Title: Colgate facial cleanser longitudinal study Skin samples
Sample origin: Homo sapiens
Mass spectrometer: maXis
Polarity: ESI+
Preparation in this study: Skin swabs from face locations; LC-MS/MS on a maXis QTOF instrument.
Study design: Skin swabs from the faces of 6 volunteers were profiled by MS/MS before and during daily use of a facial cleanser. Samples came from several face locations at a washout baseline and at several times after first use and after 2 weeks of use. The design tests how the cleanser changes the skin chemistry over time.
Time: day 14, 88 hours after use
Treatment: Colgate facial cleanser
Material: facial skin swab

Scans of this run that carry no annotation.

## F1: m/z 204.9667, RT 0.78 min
[110.0721,12.8]; [115.0469,5.7]; [142.9671,5.6]; [146.0579,13.3]; [146.9570,6.0]; [159.0950,9.3]; [163.9337,6.7]; [170.0601,13.1]; [181.9500,7.4]; [182.9824,9.4]; [188.0726,100.0]; [189.0739,18.5]; [189.2264,3.1]; [200.9942,5.1]; [204.9703,13.3]

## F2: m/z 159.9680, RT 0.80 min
[97.9681,11.2]; [100.0769,10.1]; [113.9603,17.6]; [116.0019,8.7]; [131.9749,21.5]; [132.9693,13.5]; [137.9842,11.7]; [141.0942,19.4]; [141.9550,7.8]; [159.9690,100.0]

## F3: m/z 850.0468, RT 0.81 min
[175.9892,4.4]; [228.9032,6.8]; [248.9185,6.7]; [259.9324,4.2]; [276.9208,4.8]; [299.9252,12.8]; [312.9774,3.5]; [319.9323,5.5]; [340.9157,4.1]; [345.9563,5.6]; [359.9442,6.0]; [360.9212,3.6]; [411.9321,4.7]; [416.9513,3.9]; [431.9435,4.2]; [451.9529,5.6]; [471.9663,3.7]; [500.9966,4.5]; [543.9639,11.8]; [563.9847,4.0]; [622.8986,3.7]; [655.9747,12.3]; [675.9928,27.5]; [677.9578,4.1]; [693.9879,4.7]; [808.0018,100.0]; [809.0130,36.6]; [850.0384,63.1]

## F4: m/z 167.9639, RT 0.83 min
[121.9665,14.9]; [126.9683,16.1]; [130.9978,14.0]; [141.0483,18.7]; [143.9943,17.2]; [148.9776,18.1]; [149.9544,22.8]; [151.1058,18.1]; [167.9632,100.0]

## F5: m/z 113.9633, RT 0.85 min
[90.9495,100.0]; [113.9619,53.4]

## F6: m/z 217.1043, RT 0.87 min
[118.0778,9.2]; [217.1029,100.0]

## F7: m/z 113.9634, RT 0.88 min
[85.0615,100.0]

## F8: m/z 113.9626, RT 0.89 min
[113.0243,20.6]; [113.1082,21.5]; [113.9643,100.0]; [114.0882,7.9]

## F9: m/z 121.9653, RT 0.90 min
[103.9520,11.3]; [113.9619,15.2]; [121.9650,100.0]

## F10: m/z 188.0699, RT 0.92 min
[98.0959,8.0]; [135.9735,13.7]; [146.0601,18.8]; [159.9642,19.7]; [162.0060,20.5]; [163.9754,12.8]; [164.9023,16.0]; [166.9692,15.7]; [177.9815,15.4]; [181.9454,16.0]; [188.0683,100.0]

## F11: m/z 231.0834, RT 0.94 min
[153.0203,4.9]; [203.9940,8.9]; [208.9710,7.8]; [213.0120,6.9]; [219.8576,9.1]; [231.0824,100.0]

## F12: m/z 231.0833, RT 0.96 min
[213.1051,11.0]; [231.0834,100.0]

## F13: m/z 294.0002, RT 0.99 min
[107.0706,8.7]; [135.1038,20.7]; [149.0260,13.1]; [185.0168,14.6]; [191.0117,8.7]; [200.9901,8.7]; [207.9869,11.5]; [208.9816,28.6]; [216.8921,9.9]; [233.1089,11.7]; [250.9687,23.7]; [251.9646,19.7]; [252.9731,100.0]; [254.9011,10.8]; [254.9774,12.7]; [257.0574,7.0]; [268.9811,12.4]; [269.9818,26.0]; [270.9829,14.6]; [288.9981,2.8]

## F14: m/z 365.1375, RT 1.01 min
[152.0350,92.2]; [217.1199,53.1]; [253.8863,40.6]; [275.1978,68.8]; [279.0146,79.7]; [283.8607,17.2]; [306.2441,67.2]; [317.1853,62.5]; [326.0143,100.0]; [329.0126,59.4]; [342.2030,82.8]; [363.1692,87.5]; [363.3125,35.9]

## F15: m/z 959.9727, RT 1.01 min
[252.9343,4.2]; [343.9171,15.4]; [353.9141,7.7]; [383.8620,12.9]; [386.4208,16.7]; [388.9622,9.6]; [529.1260,8.4]; [598.9678,8.0]; [659.9819,8.7]; [683.2662,5.8]; [697.7218,11.3]; [713.9482,14.5]; [752.8032,5.8]; [755.0307,19.3]; [785.8620,5.8]; [790.0159,16.1]; [825.9398,19.9]; [921.3427,8.0]; [922.0322,8.7]; [957.9833,100.0]; [959.9756,79.1]

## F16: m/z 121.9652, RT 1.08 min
[84.9594,20.5]; [112.9711,27.1]; [121.9646,100.0]

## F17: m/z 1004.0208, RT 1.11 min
[332.1222,9.7]; [405.8678,5.6]; [405.8993,5.4]; [442.8366,10.2]; [524.9106,5.9]; [545.9849,10.8]; [640.7951,4.8]; [656.9808,2.9]; [658.9727,12.2]; [677.9763,10.2]; [713.9138,10.4]; [775.8962,4.3]; [817.8151,2.1]; [821.9920,5.4]; [902.0040,5.9]; [922.0097,5.0]; [923.0155,4.7]; [923.0591,7.7]; [941.9307,6.6]; [943.9972,100.0]; [944.9581,5.6]; [945.0204,14.9]; [1000.9484,7.3]

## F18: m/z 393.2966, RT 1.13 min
[168.0330,12.3]; [230.1212,12.9]; [249.0426,9.9]; [251.0016,4.1]; [297.1147,13.1]; [307.1395,8.8]; [321.8328,12.1]; [325.1503,19.5]; [327.1657,15.9]; [329.1791,20.3]; [331.1595,15.1]; [343.2125,3.6]; [347.1897,19.7]; [348.1832,10.1]; [365.2044,14.8]; [369.2158,23.0]; [371.1970,12.9]; [389.2398,18.6]; [390.2047,15.9]; [393.2941,100.0]

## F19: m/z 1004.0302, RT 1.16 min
[167.0827,7.5]; [323.8778,3.6]; [335.8725,5.5]; [379.1537,10.9]; [434.9278,8.1]; [551.8898,4.9]; [594.9032,5.1]; [636.0639,5.1]; [702.0338,5.6]; [749.9209,7.1]; [769.9754,5.5]; [789.9969,7.7]; [790.7637,5.3]; [828.9476,6.0]; [831.2325,6.0]; [902.0437,15.2]; [911.1005,2.1]; [922.0197,16.0]; [924.9303,4.5]; [943.9940,100.0]; [944.9973,29.7]; [945.9946,9.2]; [985.9407,3.9]

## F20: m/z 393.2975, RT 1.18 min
[111.0759,10.1]; [128.0749,8.6]; [149.0329,22.7]; [150.0240,10.9]; [167.0297,11.8]; [180.8609,3.0]; [229.1211,9.6]; [279.1360,4.2]; [281.1659,9.1]; [290.8756,8.3]; [305.0641,2.7]; [309.1597,6.2]; [312.1355,12.0]; [321.0731,7.9]; [328.1687,13.8]; [329.1677,18.2]; [330.1636,6.4]; [343.8480,10.4]; [347.1898,9.9]; [350.1744,11.6]; [351.1832,6.7]; [352.1827,4.2]; [366.2027,7.7]; [375.2387,5.6]; [389.2324,9.6]; [391.0245,8.3]; [391.2431,11.3]; [393.2943,100.0]

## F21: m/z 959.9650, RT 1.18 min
[83.0179,34.5]; [209.1512,14.5]; [292.9161,17.3]; [334.9940,9.2]; [469.9076,14.1]; [480.4694,20.5]; [507.0374,18.9]; [559.9529,14.9]; [644.1096,4.4]; [655.9736,15.3]; [677.9877,18.5]; [713.9573,13.7]; [789.9804,14.9]; [808.0027,6.8]; [825.9738,10.4]; [902.0834,17.7]; [932.5728,13.7]; [957.9978,100.0]; [959.9650,65.9]

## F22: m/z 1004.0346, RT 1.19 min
[84.0897,9.9]; [241.2907,2.7]; [272.7643,2.6]; [337.0958,2.6]; [371.9503,9.5]; [509.8990,5.7]; [610.9774,4.5]; [615.8176,2.6]; [677.7339,5.8]; [746.1685,4.1]; [790.0134,2.6]; [792.4470,3.7]; [854.3644,2.6]; [894.6271,2.6]; [922.0165,4.7]; [940.7841,4.0]; [943.8339,3.4]; [943.9911,100.0]; [944.9999,21.4]; [1000.9477,3.8]

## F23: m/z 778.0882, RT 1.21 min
[243.9401,17.3]; [274.9741,10.6]; [276.9785,17.6]; [317.9368,10.3]; [318.9132,9.4]; [368.0218,14.7]; [370.7048,9.1]; [433.2649,10.6]; [457.9977,5.3]; [469.9479,12.6]; [489.1743,10.3]; [501.9335,9.4]; [522.0041,4.4]; [524.1864,6.7]; [561.9525,28.7]; [561.9977,13.2]; [582.1755,5.3]; [607.2953,7.0]; [622.1492,10.9]; [679.4517,5.9]; [693.9933,100.0]; [695.0294,18.2]; [736.0492,38.4]; [737.0359,9.7]; [745.0450,5.9]

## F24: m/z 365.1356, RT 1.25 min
[175.0554,13.9]; [317.1670,10.3]; [318.1598,8.1]; [319.1554,12.4]; [319.3298,13.9]; [325.1717,18.8]; [326.0110,7.9]; [329.0628,17.1]; [339.2248,9.4]; [342.1814,7.7]; [348.1483,5.6]; [363.0856,6.4]; [365.1389,100.0]

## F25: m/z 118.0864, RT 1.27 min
[106.4996,13.6]; [118.0853,100.0]

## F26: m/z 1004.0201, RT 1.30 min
[84.0832,6.7]; [233.2757,2.4]; [287.1295,8.1]; [340.3772,2.4]; [342.9250,4.8]; [364.3977,10.3]; [421.8479,4.7]; [458.9521,3.7]; [566.8268,4.7]; [684.8060,4.1]; [729.8980,6.5]; [740.9219,5.7]; [782.1616,4.3]; [919.8848,3.5]; [922.0041,6.4]; [943.9955,100.0]; [944.9894,32.2]; [945.0548,7.7]; [945.9774,3.2]; [946.9886,3.9]; [959.4663,5.2]; [983.9631,5.1]

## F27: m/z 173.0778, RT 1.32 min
[128.9487,19.8]; [132.0091,19.4]; [149.9375,16.0]; [155.1095,15.4]; [173.0773,100.0]

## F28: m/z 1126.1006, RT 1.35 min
[146.0538,5.8]; [188.0704,96.3]; [205.0973,100.0]; [206.0991,24.8]; [207.0998,7.0]; [279.1098,4.1]; [324.9252,8.3]; [389.9323,4.8]; [517.0249,3.3]; [521.9105,4.8]; [677.9943,6.6]; [742.0928,4.5]; [790.0162,3.0]; [790.9769,4.4]; [867.8737,5.8]; [872.0284,3.2]; [895.2871,5.5]; [921.7929,3.5]; [922.0085,34.1]; [923.0074,6.8]; [923.0813,3.2]; [943.9768,6.9]; [944.0433,3.8]; [945.0342,4.0]; [986.9386,3.8]; [1005.9816,3.6]; [1023.8831,5.4]; [1080.9644,5.5]

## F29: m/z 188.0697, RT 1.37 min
[109.1000,7.1]; [118.0638,11.1]; [120.9695,3.0]; [122.9648,5.9]; [143.0704,6.6]; [146.0606,15.6]; [147.0715,5.5]; [159.9689,7.6]; [169.0767,1.8]; [170.0599,7.6]; [181.9513,3.8]; [188.0723,100.0]

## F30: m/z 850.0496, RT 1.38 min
[216.9532,4.6]; [221.9553,2.9]; [227.9279,3.4]; [234.9588,2.8]; [236.9608,2.4]; [237.9525,3.3]; [245.9366,3.1]; [246.9182,3.1]; [250.9093,2.4]; [254.9730,3.2]; [256.9673,2.3]; [317.9308,2.2]; [340.9427,2.7]; [429.9579,2.3]; [462.0030,2.7]; [471.9593,4.3]; [523.9477,3.5]; [563.9624,7.8]; [635.9585,2.3]; [655.9718,6.8]; [675.9844,20.4]; [676.9708,2.4]; [696.9921,4.4]; [807.9984,100.0]; [808.3624,2.7]; [808.7166,2.4]; [809.0052,13.4]; [850.0479,27.7]

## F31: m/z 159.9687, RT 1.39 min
[105.0673,12.2]; [113.9587,15.4]; [131.9753,33.9]; [138.0290,25.4]; [141.9626,39.8]; [142.0942,21.9]; [159.9691,100.0]

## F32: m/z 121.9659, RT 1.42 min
[105.4088,7.6]; [121.9693,100.0]

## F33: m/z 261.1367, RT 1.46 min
[122.0903,34.9]; [132.0788,53.7]; [132.1023,100.0]; [133.1036,69.8]; [220.0067,58.5]

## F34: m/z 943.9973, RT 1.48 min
[202.0274,1.5]; [356.9068,2.2]; [422.7131,5.2]; [432.7973,2.1]; [527.1556,3.2]; [575.2604,3.4]; [627.0309,1.8]; [660.2876,1.3]; [703.1608,1.5]; [844.6237,2.3]; [876.6583,3.2]; [943.9861,100.0]

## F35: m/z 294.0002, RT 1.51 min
[97.1107,6.0]; [183.0715,17.2]; [183.0913,14.6]; [186.0889,17.9]; [206.9852,4.0]; [207.9770,16.2]; [208.9807,100.0]; [214.9254,20.9]; [235.1019,13.9]; [236.0878,11.9]; [250.9687,23.8]; [251.9697,84.4]; [252.9726,87.4]; [270.9798,30.8]; [292.0969,24.2]

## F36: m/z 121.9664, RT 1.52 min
[103.9536,8.4]; [121.9669,100.0]

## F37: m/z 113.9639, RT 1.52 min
[113.0283,25.6]; [113.9613,100.0]; [114.0919,24.4]

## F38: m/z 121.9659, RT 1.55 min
[103.9587,13.6]; [105.0715,28.7]; [113.9662,20.9]; [121.9669,100.0]

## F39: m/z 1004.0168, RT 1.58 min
[252.9548,4.0]; [281.9274,11.5]; [339.9418,6.5]; [513.9874,5.4]; [565.9728,4.2]; [628.8459,3.3]; [688.9893,5.8]; [733.9100,3.3]; [775.9202,2.4]; [922.0230,3.8]; [943.9832,100.0]; [944.9894,25.6]; [946.0087,2.3]; [950.8264,4.2]; [959.9598,4.9]; [985.9028,7.7]; [1000.9596,4.2]

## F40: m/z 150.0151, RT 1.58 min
[95.0840,46.5]; [105.0366,84.2]; [105.9611,61.4]; [110.0060,48.2]; [146.0258,77.2]; [150.0177,100.0]

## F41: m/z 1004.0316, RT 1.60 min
[86.0972,9.6]; [298.7551,3.4]; [640.8252,9.6]; [674.5117,4.2]; [712.8371,5.8]; [730.2934,4.2]; [790.0136,5.7]; [791.1160,4.6]; [858.0223,4.8]; [921.9856,5.4]; [923.0021,3.7]; [940.1843,6.4]; [943.9953,100.0]; [944.4625,3.7]; [944.9933,26.2]; [977.9059,6.9]; [983.9148,6.9]; [984.9687,3.2]; [1001.9263,12.4]

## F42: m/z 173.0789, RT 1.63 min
[109.0621,20.1]; [109.9570,26.5]; [147.0391,28.6]; [149.9415,19.2]; [150.0091,26.5]; [151.0134,26.9]; [155.9534,23.5]; [162.0126,32.9]; [167.9482,25.6]; [173.0817,100.0]

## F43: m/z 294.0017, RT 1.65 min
[166.0807,11.3]; [171.1387,12.3]; [189.0383,12.7]; [206.9721,12.5]; [208.9817,15.9]; [232.1082,11.8]; [234.0700,12.3]; [246.9961,9.1]; [249.0382,17.1]; [250.9681,15.4]; [251.9715,38.9]; [252.9722,100.0]; [253.9766,10.1]; [255.9793,6.5]; [270.9762,5.0]; [271.0992,12.3]; [272.9064,9.9]; [273.0324,15.4]; [286.9937,8.2]

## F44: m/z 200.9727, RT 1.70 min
[148.9715,27.3]; [158.9617,32.8]; [163.1527,33.3]; [194.9530,24.2]; [200.9741,100.0]

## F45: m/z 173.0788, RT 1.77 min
[99.0621,23.3]; [144.0641,26.5]; [146.0227,20.9]; [149.9442,26.1]; [150.9299,21.7]; [167.9557,25.7]; [173.0785,100.0]

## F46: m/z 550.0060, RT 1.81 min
[115.9601,46.6]; [131.9718,47.3]; [133.9687,80.9]; [151.9793,42.7]; [173.0521,45.8]; [175.9982,51.9]; [248.9151,24.4]; [255.9803,42.0]; [267.0432,45.8]; [269.0378,40.5]; [270.9593,44.3]; [281.1386,33.6]; [301.0323,34.4]; [320.9167,53.4]; [337.1046,81.7]; [346.9236,43.5]; [349.9900,32.1]; [393.2871,26.0]; [411.9684,50.4]; [431.0901,27.5]; [465.0895,33.6]; [494.9931,24.4]; [509.4686,46.6]; [526.9915,100.0]; [527.1002,38.2]; [538.5023,30.5]; [543.9653,50.4]; [545.9463,25.2]

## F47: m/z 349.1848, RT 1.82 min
[166.0773,12.3]; [183.1122,11.6]; [185.0740,24.0]; [186.0737,12.7]; [213.0154,13.0]; [214.0844,9.2]; [239.2106,7.7]; [253.1304,14.9]; [274.7131,4.0]; [293.1299,11.2]; [299.0245,7.3]; [303.1758,3.5]; [309.0806,10.1]; [309.9608,11.6]; [325.1656,12.5]; [326.2188,11.6]; [327.1512,12.5]; [349.1862,100.0]

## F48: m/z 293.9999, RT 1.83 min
[166.0828,31.6]; [170.0535,13.1]; [184.1839,25.5]; [185.1518,23.6]; [186.0899,22.3]; [207.9841,18.8]; [208.9757,4.8]; [234.0929,5.6]; [234.1563,14.5]; [235.0885,8.3]; [250.9732,11.5]; [251.9682,26.8]; [252.9725,100.0]; [254.9137,17.4]; [270.9836,22.0]; [277.9575,19.0]; [292.1561,8.9]

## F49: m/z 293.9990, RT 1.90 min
[107.0692,20.6]; [153.1165,23.9]; [160.0650,17.7]; [160.8191,5.4]; [166.0836,32.1]; [205.1247,15.8]; [207.9796,41.1]; [208.9883,25.3]; [235.0928,15.8]; [235.1182,13.2]; [249.0383,13.5]; [250.9672,10.4]; [251.0185,18.9]; [251.9707,33.2]; [252.9728,100.0]; [266.9274,10.4]; [269.9782,18.0]; [270.9893,12.7]; [272.0982,28.4]; [278.1414,15.2]; [288.9959,22.5]; [292.1971,11.5]

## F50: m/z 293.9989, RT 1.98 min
[84.9572,13.5]; [136.0798,16.2]; [161.1317,22.4]; [164.0419,19.8]; [165.0602,22.4]; [166.0617,16.5]; [166.0834,43.9]; [183.1171,11.9]; [193.0500,15.2]; [198.0480,17.8]; [205.9715,11.9]; [206.9780,15.8]; [207.0635,19.5]; [207.9784,26.1]; [208.0583,20.5]; [208.9831,40.9]; [224.9827,18.8]; [233.2235,14.2]; [234.1743,21.1]; [243.0799,17.5]; [250.9689,60.1]; [251.9690,47.2]; [252.9767,100.0]; [254.9052,29.4]; [265.1268,17.8]; [270.9777,13.2]; [276.1760,10.9]; [292.2452,16.5]

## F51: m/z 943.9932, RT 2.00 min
[164.7983,2.9]; [191.0321,7.5]; [249.1028,6.0]; [339.7342,10.4]; [353.1388,2.8]; [409.9290,6.3]; [422.9624,11.5]; [457.9464,5.3]; [488.9962,5.5]; [523.1237,7.6]; [565.9488,8.3]; [570.0674,2.6]; [602.2411,5.8]; [617.7657,4.7]; [636.6800,7.1]; [645.1824,4.4]; [667.9641,9.4]; [722.9350,3.4]; [762.8824,2.4]; [807.8874,6.6]; [871.8755,6.6]; [940.9513,9.9]; [941.5475,10.4]; [943.9829,100.0]
